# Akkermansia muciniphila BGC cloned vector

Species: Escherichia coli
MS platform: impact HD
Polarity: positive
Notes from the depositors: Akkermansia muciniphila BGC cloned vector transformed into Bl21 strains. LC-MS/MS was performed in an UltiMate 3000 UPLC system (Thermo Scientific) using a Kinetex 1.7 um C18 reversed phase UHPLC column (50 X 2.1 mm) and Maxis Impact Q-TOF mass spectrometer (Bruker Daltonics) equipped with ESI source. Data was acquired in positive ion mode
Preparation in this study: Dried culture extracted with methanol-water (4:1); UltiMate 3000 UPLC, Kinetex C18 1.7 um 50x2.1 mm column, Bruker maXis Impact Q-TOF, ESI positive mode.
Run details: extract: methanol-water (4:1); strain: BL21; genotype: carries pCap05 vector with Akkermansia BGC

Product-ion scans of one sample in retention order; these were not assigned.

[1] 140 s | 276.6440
110.0722 100
227.1152 15
185.0930 12
86.0976 9
147.0553 9
167.0840 9
169.1356 8
139.0873 8
111.0739 8
156.0787 7
213.0855 7
84.0459 7
128.0720 6
209.1056 6

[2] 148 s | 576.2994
428.2146 100
217.1316 65
314.1724 61
331.1625 58
245.1287 52
429.2173 27
120.0820 18
226.1195 18
363.1767 16
266.1270 15
70.0665 14
315.1721 12
229.1561 10
234.1080 10

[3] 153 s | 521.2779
245.1143 100
201.1245 51
129.1033 44
229.1190 38
443.2136 19
217.1191 16
72.0826 16
358.1616 14
246.1178 12
259.0931 12
102.0564 10
314.1722 9
242.1868 9
84.0826 7

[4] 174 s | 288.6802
110.0724 100
223.1565 69
116.0716 39
178.1348 38
251.1513 37
70.0670 14
224.1596 9
86.0977 8
138.0673 6
252.1540 6
111.0755 6
206.1301 6
179.1375 4

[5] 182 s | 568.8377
230.1148 100
226.1197 24
468.2461 21
231.1000 19
213.0878 14
186.1242 11
339.2012 10
70.0667 10
86.0979 9
197.1290 8
284.1272 8
169.1352 8
229.1537 8
129.1035 7

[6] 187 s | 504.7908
230.1144 100
468.2454 25
226.1195 25
229.1554 21
339.2030 19
213.0886 19
70.0671 13
325.1874 12
231.1168 11
438.2729 10
133.0615 10
197.1293 9
469.2484 7
169.1354 6

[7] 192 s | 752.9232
215.1399 100
653.3619 53
453.2464 41
340.1620 33
229.1562 33
638.3500 29
344.1831 25
226.1194 23
654.3647 22
635.3517 20
316.1882 18
530.2975 16
588.3030 13
636.3450 13

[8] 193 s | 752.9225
215.1400 100
653.3628 42
453.2455 37
340.1625 33
638.3500 27
229.1555 26
226.1188 20
635.3505 17
316.1879 15
636.3409 14
216.1440 14
654.3662 13
425.2526 12
344.1823 12

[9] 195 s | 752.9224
215.1398 100
653.3622 39
453.2466 33
340.1626 31
638.3476 24
316.1873 17
226.1193 17
229.1548 16
635.3511 15
654.3626 14
344.1833 14
636.3427 13
751.3599 12
489.2350 12

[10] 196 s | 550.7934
230.1145 100
337.2244 38
365.2187 27
136.0768 21
235.1449 17
183.1499 16
155.0825 14
217.1343 14
213.0880 14
252.1349 12
245.1292 12
70.0670 11
231.1173 11
263.1400 10

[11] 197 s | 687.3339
229.1559 100
440.2499 26
212.1040 22
217.0824 19
534.2209 19
230.1587 16
70.0671 10
288.1199 9
647.3030 7
441.2554 7
167.0829 6
685.3699 6
309.1450 6
189.0885 5

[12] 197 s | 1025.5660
827.4298 100
828.4318 48
1025.5657 48
781.4594 39
583.3246 34
782.4625 19
455.2657 13
829.4330 13
584.3265 12
342.1820 9
653.4016 8
245.1150 7
682.3920 7
373.1714 5

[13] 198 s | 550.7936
230.1149 100
337.2243 34
365.2190 27
136.0769 24
235.1451 19
155.0826 17
183.1505 15
231.1174 13
213.0884 13
70.0667 12
217.1347 12
252.1357 11
245.1298 11
263.1401 9

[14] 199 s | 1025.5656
827.4293 100
1025.5669 67
828.4330 51
781.4614 43
583.3230 41
682.3938 21
782.4630 18
455.2655 18
829.4335 16
584.3246 16
342.1821 12
245.1158 9
653.4042 8
683.3925 8

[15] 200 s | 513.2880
245.1148 100
455.2659 35
171.1498 31
342.1824 28
217.1336 17
472.2938 14
120.0822 13
70.0672 13
427.2713 13
246.1179 12
229.1557 11
358.2150 10
486.2720 9
343.1868 9

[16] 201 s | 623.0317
623.0319 100
540.0069 71
477.9900 26
558.0165 26
475.9939 16
393.9700 15
455.9904 15
413.9780 11
541.0084 10
415.9725 7
331.9551 7
351.9632 5
229.1555 5
289.9443 5

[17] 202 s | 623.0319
623.0314 100
540.0059 87
477.9896 33
558.0161 28
475.9941 20
393.9720 17
455.9875 16
415.9710 12
331.9547 11
413.9778 10
541.0072 9
351.9618 6
289.9443 6
287.9485 5

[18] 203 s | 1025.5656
827.4300 100
1025.5646 47
828.4350 44
583.3213 38
781.4612 35
782.4681 16
342.1819 14
829.4382 13
584.3247 12
344.1846 11
653.4009 11
455.2605 9
229.1574 9
245.1133 8

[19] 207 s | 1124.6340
926.4960 100
927.5019 50
1124.6353 47
781.4605 44
583.3240 40
782.4655 19
928.4990 15
584.3267 14
455.2642 12
344.1840 10
342.1837 10
594.3220 7
653.4003 7
472.2410 7

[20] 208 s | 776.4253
245.1141 100
583.3244 25
725.4167 19
230.1142 14
707.4116 14
331.1606 13
229.1562 10
455.2680 10
296.1981 9
626.3511 9
246.1173 9
584.3265 8
342.1823 8
726.4208 8

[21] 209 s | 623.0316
623.0316 100
540.0059 78
477.9892 31
558.0167 27
475.9944 18
455.9868 16
393.9717 14
541.0103 11
413.9789 10
415.9726 10
331.9534 9
351.9611 7
457.9821 5
289.9433 5

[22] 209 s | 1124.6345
926.4980 100
781.4609 58
1124.6405 51
927.4988 47
583.3239 35
782.4625 23
455.2668 21
342.1810 16
584.3282 15
928.4996 14
472.2415 13
344.1820 11
594.3278 10
653.3981 8

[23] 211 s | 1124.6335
926.4995 100
1124.6333 66
781.4623 54
583.3251 46
927.5018 45
782.4634 21
928.5042 20
584.3287 18
344.1846 15
342.1815 15
455.2673 12
472.2363 11
653.4056 10
594.3207 10

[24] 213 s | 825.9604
344.1825 100
725.4183 42
583.3267 35
227.1049 26
726.4208 21
230.1140 19
707.4058 17
296.1970 16
345.1874 15
626.3500 14
331.1617 13
244.1307 13
395.2685 11
199.1087 11

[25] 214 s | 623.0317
623.0321 100
540.0064 79
477.9901 35
558.0158 29
475.9943 22
393.9715 17
455.9882 14
415.9728 12
541.0074 11
413.9780 11
331.9556 9
351.9590 8
289.9445 6
457.9815 5

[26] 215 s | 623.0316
623.0320 100
540.0059 85
477.9888 30
558.0161 29
475.9937 19
393.9701 16
455.9859 16
413.9779 12
415.9735 11
331.9555 10
541.0096 9
457.9829 5
289.9446 5
351.9586 5

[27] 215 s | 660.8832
344.1837 100
227.1043 40
199.1103 40
197.1298 30
229.1206 29
245.1161 29
583.3240 25
345.1861 24
296.1959 24
455.2695 21
342.1819 20
395.2685 18
169.1353 17
326.1699 14

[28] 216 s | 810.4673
360.1920 100
263.1407 28
361.1971 21
229.1561 10
638.3509 7
264.1434 6
215.1397 5
211.1447 5
383.2342 5

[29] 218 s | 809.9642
360.1933 100
361.1958 28
263.1374 21
229.1569 20
211.1455 9
245.1128 9
230.1139 9
244.1286 7
264.1417 6
200.1401 6
70.0664 6
638.3367 6
215.1381 5
344.1840 5

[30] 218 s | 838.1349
245.1140 100
583.3234 40
584.3270 20
827.4255 17
340.1638 16
653.3580 15
246.1189 14
244.1300 13
635.3546 12
638.3500 10
455.2622 10
229.1554 10
342.1797 9
828.4361 8

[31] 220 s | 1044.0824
245.1139 100
827.4316 42
583.3221 31
828.4308 23
246.1174 13
373.1721 10
584.3224 9
455.2645 8
355.1623 6
356.1440 6
829.4294 6
1033.6038 6
1032.6127 6
638.3548 5

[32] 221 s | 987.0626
245.1130 100
583.3267 44
827.4319 30
383.2291 20
584.3293 17
828.4352 16
342.1829 14
355.1613 11
551.2403 10
326.2123 10
120.0834 9
455.2719 9
246.1152 9
985.4814 9

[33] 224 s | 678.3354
325.1411 100
183.1503 54
353.1380 52
211.1440 39
326.1442 24
326.2070 21
258.0632 19
450.1882 10
116.0736 9
229.1565 8
354.1386 8
212.1489 5
245.1131 5
327.2159 5

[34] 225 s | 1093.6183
344.1821 100
926.4990 39
927.4969 31
583.3217 21
345.1862 18
455.2682 13
227.1031 10
229.1205 10
472.2416 10
1033.6115 8
1025.5544 7
247.1293 7
584.3237 7
928.4987 7

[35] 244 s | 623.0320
623.0319 100
540.0062 82
477.9891 32
558.0156 29
393.9704 19
475.9936 18
455.9883 17
415.9724 12
413.9778 12
541.0081 9
331.9522 8
351.9615 8
457.9833 6
289.9431 6

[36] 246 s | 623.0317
623.0314 100
540.0062 86
477.9891 33
558.0162 31
393.9715 19
475.9934 18
455.9872 15
541.0090 12
415.9727 11
413.9769 10
331.9545 9
351.9593 6
457.9839 5
289.9422 5

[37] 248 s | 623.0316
623.0312 100
540.0065 87
477.9894 36
558.0165 34
393.9713 22
475.9949 20
455.9884 16
415.9712 12
413.9764 12
331.9545 10
541.0087 9
351.9622 8
457.9842 5
289.9432 4

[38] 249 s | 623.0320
623.0326 100
540.0062 84
477.9908 32
558.0157 28
393.9706 19
475.9930 17
455.9873 16
413.9771 13
415.9727 10
541.0095 10
331.9539 8
351.9597 6
289.9462 6
457.9833 5

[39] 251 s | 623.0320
623.0312 100
540.0058 79
477.9902 32
558.0170 23
475.9937 16
393.9707 16
455.9868 13
413.9775 11
331.9553 10
541.0084 9
415.9719 8
289.9426 5
351.9604 5
457.9842 4

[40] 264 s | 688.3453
335.1519 100
183.1506 67
363.1455 65
211.1456 50
326.2087 26
268.0719 21
336.1537 19
364.1463 18
460.2005 14
116.0749 11
184.1524 6
212.1464 6
250.0571 5
70.0674 5

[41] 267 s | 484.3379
310.2754 100
256.1299 17
311.2771 17
142.0870 12
484.3362 6
257.1317 4

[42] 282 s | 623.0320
623.0323 100
540.0054 89
558.0163 33
477.9903 32
475.9931 22
393.9702 18
455.9872 17
415.9735 15
331.9533 11
413.9793 11
541.0074 10
351.9591 7
289.9451 6
457.9825 5

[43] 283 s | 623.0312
623.0320 100
540.0063 74
477.9894 28
558.0164 24
455.9885 16
475.9958 16
393.9719 14
415.9725 12
413.9774 11
541.0104 9
351.9614 8
331.9537 7
457.9816 6
289.9428 5

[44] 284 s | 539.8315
310.2762 100
230.1160 68
311.2788 17
485.3385 17
231.1181 10
337.2245 10
365.2234 8
457.3451 7
70.0660 6
213.0876 4
133.0604 4

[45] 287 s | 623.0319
623.0320 100
540.0057 78
477.9896 33
558.0166 28
475.9927 17
393.9702 15
455.9878 14
415.9735 11
413.9771 11
331.9558 9
541.0076 8
351.9591 7
289.9453 6
373.9660 4

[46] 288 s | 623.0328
623.0320 100
540.0071 86
558.0161 31
477.9886 30
475.9933 20
393.9711 16
455.9873 16
415.9737 11
331.9547 10
413.9756 10
541.0080 9
351.9606 6
457.9818 5
289.9434 4

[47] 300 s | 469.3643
310.2742 100
311.2780 19
241.1570 14
142.0881 13
469.3608 11

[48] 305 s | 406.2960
132.0822 100
178.0886 33
360.2900 25
192.1032 22
174.0917 11
361.2937 11
150.0936 9
130.0645 9
133.0824 9
120.0847 7
406.2961 7

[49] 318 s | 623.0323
623.0322 100
540.0064 80
477.9893 32
558.0145 28
475.9943 20
455.9877 18
393.9704 17
413.9785 11
541.0097 10
415.9734 8
331.9540 7
351.9620 6
289.9432 5
457.9821 5

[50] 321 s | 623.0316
623.0314 100
540.0052 81
477.9897 31
558.0166 29
475.9932 19
455.9881 16
393.9719 14
413.9754 12
415.9730 10
541.0089 9
331.9547 7
351.9582 7
353.9569 4
290.9295 4

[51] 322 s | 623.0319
623.0317 100
540.0059 81
477.9900 38
558.0165 27
475.9937 18
393.9711 16
455.9879 15
415.9733 11
331.9550 10
413.9793 10
541.0089 9
351.9611 8
289.9438 6
457.9850 5

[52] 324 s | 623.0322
623.0322 100
540.0068 77
477.9898 30
558.0175 25
475.9948 18
455.9880 15
393.9710 14
413.9781 10
541.0108 9
415.9728 9
331.9540 8
351.9599 7
457.9823 6
290.9285 4

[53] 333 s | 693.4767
693.4759 100
549.4928 5
523.4624 4

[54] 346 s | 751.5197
751.5181 100
577.5184 14
576.5084 11
549.4785 5
578.5233 4

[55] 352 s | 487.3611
487.3604 100
485.1141 18

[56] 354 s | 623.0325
623.0316 100
540.0058 85
477.9891 26
558.0156 25
455.9883 19
475.9931 18
393.9725 18
415.9724 14
413.9781 9
541.0077 8
331.9542 8
457.9837 6
351.9596 6
289.9434 5

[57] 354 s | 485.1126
485.1134 100
133.0879 17

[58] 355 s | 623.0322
623.0328 100
540.0060 90
477.9896 35
558.0169 29
393.9711 23
475.9951 20
455.9868 19
415.9729 14
331.9546 12
413.9781 12
541.0058 11
351.9611 7
457.9825 6
269.9380 5

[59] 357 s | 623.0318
623.0319 100
540.0067 82
477.9902 36
558.0146 26
393.9704 20
475.9937 18
455.9884 15
415.9720 12
413.9768 11
331.9549 10
541.0071 10
351.9599 6
289.9437 5
457.9815 5

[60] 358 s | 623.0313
623.0319 100
540.0058 88
477.9899 31
558.0168 29
475.9935 18
393.9716 18
455.9875 15
413.9767 11
331.9544 11
415.9714 10
541.0107 10
457.9814 7
289.9427 6
351.9603 6
